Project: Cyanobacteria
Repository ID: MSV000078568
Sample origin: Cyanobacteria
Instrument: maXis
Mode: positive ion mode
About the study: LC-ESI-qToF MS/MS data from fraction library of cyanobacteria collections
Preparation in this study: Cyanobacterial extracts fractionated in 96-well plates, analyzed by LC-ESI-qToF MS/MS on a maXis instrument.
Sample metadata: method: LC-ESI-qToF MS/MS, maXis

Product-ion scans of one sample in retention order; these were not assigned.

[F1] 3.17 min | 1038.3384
moz = [253.1187, 924.4180, 942.4536, 958.4253, 959.4285, 964.4390, 965.4515, 1019.4926, 1035.5040, 1036.4952]
h = [17, 18, 34, 100, 41, 45, 31, 20, 23, 24]

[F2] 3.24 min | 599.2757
moz = [140.1049, 150.0941, 436.2393, 485.2686, 493.7827, 576.6985, 582.8182, 585.3109, 593.3128, 593.8101]
h = [19, 11, 22, 11, 12, 11, 17, 14, 100, 24]

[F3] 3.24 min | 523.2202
moz = [146.1201, 242.0157, 482.7094, 513.2332, 513.7402, 514.2344, 514.7401, 516.7507, 517.2510, 517.7476]
h = [14, 19, 15, 78, 65, 100, 46, 14, 17, 20]

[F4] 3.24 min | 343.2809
moz = [67.8871, 141.0964, 161.1304, 179.0914, 183.1740, 240.2318, 241.2350, 242.0549, 265.0508, 341.1583]
h = [6, 6, 6, 7, 9, 100, 20, 5, 8, 8]

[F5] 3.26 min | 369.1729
moz = [188.0843, 211.0905, 224.0681, 227.1412, 247.1789, 255.1162, 313.1685, 354.2649, 355.1096, 367.1517]
h = [67, 70, 67, 66, 63, 100, 62, 97, 64, 70]

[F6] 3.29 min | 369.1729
moz = [115.0075, 174.0970, 225.1094, 232.1724, 250.0003, 251.1439, 255.1205, 273.1468, 291.1542, 353.2636]
h = [76, 69, 84, 70, 85, 72, 100, 70, 76, 72]

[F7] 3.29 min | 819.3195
moz = [557.7026, 573.3010, 574.3060, 633.2801, 650.2498, 652.2724, 661.2515, 755.3543, 756.3516, 757.3592]
h = [35, 67, 42, 26, 35, 27, 32, 100, 80, 30]

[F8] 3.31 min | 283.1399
moz = [109.0671, 126.1035, 151.0735, 193.0892, 203.1043, 204.1098, 205.0647, 221.1112, 263.2030, 281.1302]
h = [12, 9, 12, 10, 100, 16, 9, 17, 13, 11]

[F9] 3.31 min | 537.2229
moz = [128.0555, 140.1432, 244.0213, 293.1180, 381.2501, 467.3204, 508.3264, 527.2355, 531.6645, 535.3560]
h = [62, 64, 62, 68, 63, 60, 75, 63, 64, 100]

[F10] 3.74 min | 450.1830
moz = [147.0713, 163.1125, 169.0578, 211.0271, 234.1384, 354.0642, 362.9235, 403.1692, 408.0251, 448.3410]
h = [85, 97, 79, 97, 88, 93, 91, 100, 79, 83]

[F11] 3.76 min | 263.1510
moz = [123.0490, 134.9497, 173.0977, 175.9768, 202.0319, 211.1251, 244.9674, 257.9576, 261.1324, 261.1770]
h = [69, 66, 100, 66, 85, 72, 99, 60, 91, 65]

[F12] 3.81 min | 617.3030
moz = [235.0953, 315.1530, 364.8744, 395.9181, 408.2174, 437.1813, 467.7931, 513.2311, 515.2474, 556.2125]
h = [83, 85, 80, 82, 79, 94, 100, 83, 79, 85]

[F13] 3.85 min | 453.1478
moz = [166.0741, 247.0840, 251.2064, 297.1383, 355.2294, 369.1754, 389.1203, 417.2097, 424.1205, 451.1929]
h = [58, 80, 59, 100, 64, 78, 59, 66, 67, 73]

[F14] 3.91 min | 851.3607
moz = [424.2399, 437.0681, 437.1952, 437.2554, 438.2001, 543.9648, 560.6108, 651.5705, 687.1641, 759.8789]
h = [10, 10, 100, 9, 32, 9, 12, 9, 10, 10]

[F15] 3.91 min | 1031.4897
moz = [231.9963, 436.3444, 437.1968, 438.2029, 617.3297, 618.3348, 619.3395, 634.3066, 934.6046, 1027.2070]
h = [5, 5, 23, 21, 100, 49, 11, 6, 6, 5]

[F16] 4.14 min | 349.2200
moz = [193.0639, 207.1157, 223.1214, 265.1739, 268.9272, 271.1267, 302.9194, 306.2888, 347.2529, 347.2952]
h = [64, 65, 68, 100, 68, 92, 64, 75, 75, 98]

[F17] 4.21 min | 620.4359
moz = [119.0839, 133.1011, 144.9261, 175.1460, 316.2616, 461.3652, 475.3583, 537.2174, 617.3372, 618.3333]
h = [45, 51, 31, 39, 32, 53, 100, 33, 70, 97]

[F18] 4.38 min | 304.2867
moz = [136.1107, 164.9401, 193.0947, 239.1103, 246.9381, 274.9172, 284.2885, 290.1779, 299.9346, 302.2968]
h = [100, 61, 76, 61, 60, 64, 68, 63, 65, 77]

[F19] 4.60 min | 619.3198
moz = [133.1038, 176.1529, 334.2664, 416.9047, 475.3517, 476.3548, 477.3591, 534.7750, 601.7712, 617.3765]
h = [34, 37, 24, 24, 100, 37, 24, 22, 23, 41]

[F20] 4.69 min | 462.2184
moz = [107.9683, 194.1638, 297.9835, 351.9590, 360.8828, 381.8683, 386.0099, 399.8531, 459.2301, 459.9197]
h = [68, 72, 89, 70, 76, 100, 75, 86, 70, 73]

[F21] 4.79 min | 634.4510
moz = [148.1231, 154.1592, 192.1744, 283.2458, 316.2733, 461.4232, 489.3641, 490.3687, 496.3255, 504.2806]
h = [46, 46, 67, 47, 50, 46, 100, 52, 52, 45]

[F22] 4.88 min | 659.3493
moz = [203.0773, 362.9159, 370.8796, 385.8339, 398.2018, 445.2472, 560.3084, 561.3105, 656.4655, 657.3358]
h = [32, 33, 34, 37, 41, 69, 100, 50, 63, 61]

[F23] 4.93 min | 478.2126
moz = [303.1623, 338.1801, 340.2365, 357.8715, 380.4069, 398.8821, 410.7589, 441.5395, 454.1835, 470.7596]
h = [50, 100, 38, 46, 40, 45, 47, 42, 38, 38]

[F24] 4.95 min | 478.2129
moz = [233.1102, 348.0568, 404.0388, 425.3435, 432.3542, 435.9788, 447.1451, 461.2182, 463.2250, 475.2208]
h = [96, 93, 98, 95, 91, 98, 100, 95, 98, 93]

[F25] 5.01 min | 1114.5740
moz = [478.2386, 659.3777, 660.3815, 661.3818]
h = [3, 100, 47, 11]

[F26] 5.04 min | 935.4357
moz = [478.2334, 479.2366, 480.2316, 481.2340]
h = [100, 33, 45, 12]

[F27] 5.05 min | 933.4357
moz = [478.2342, 479.2366, 480.2319, 481.2344]
h = [100, 23, 28, 7]

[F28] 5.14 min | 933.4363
moz = [243.1432, 264.1769, 313.1824, 422.0124, 432.2213, 477.9787, 478.2314, 479.2330, 480.2299, 481.2326]
h = [5, 4, 4, 4, 4, 5, 100, 40, 33, 19]

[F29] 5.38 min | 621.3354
moz = [135.0837, 175.1486, 194.9351, 196.0690, 265.1528, 360.1828, 374.1978, 515.7589, 610.7682, 613.8167]
h = [84, 91, 83, 94, 91, 100, 89, 89, 92, 92]

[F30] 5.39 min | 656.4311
moz = [196.0937, 338.2459, 339.2493, 356.2593, 373.4282, 445.2453, 537.2799, 560.3068, 561.2962, 562.3243]
h = [64, 94, 54, 46, 62, 100, 58, 48, 50, 51]
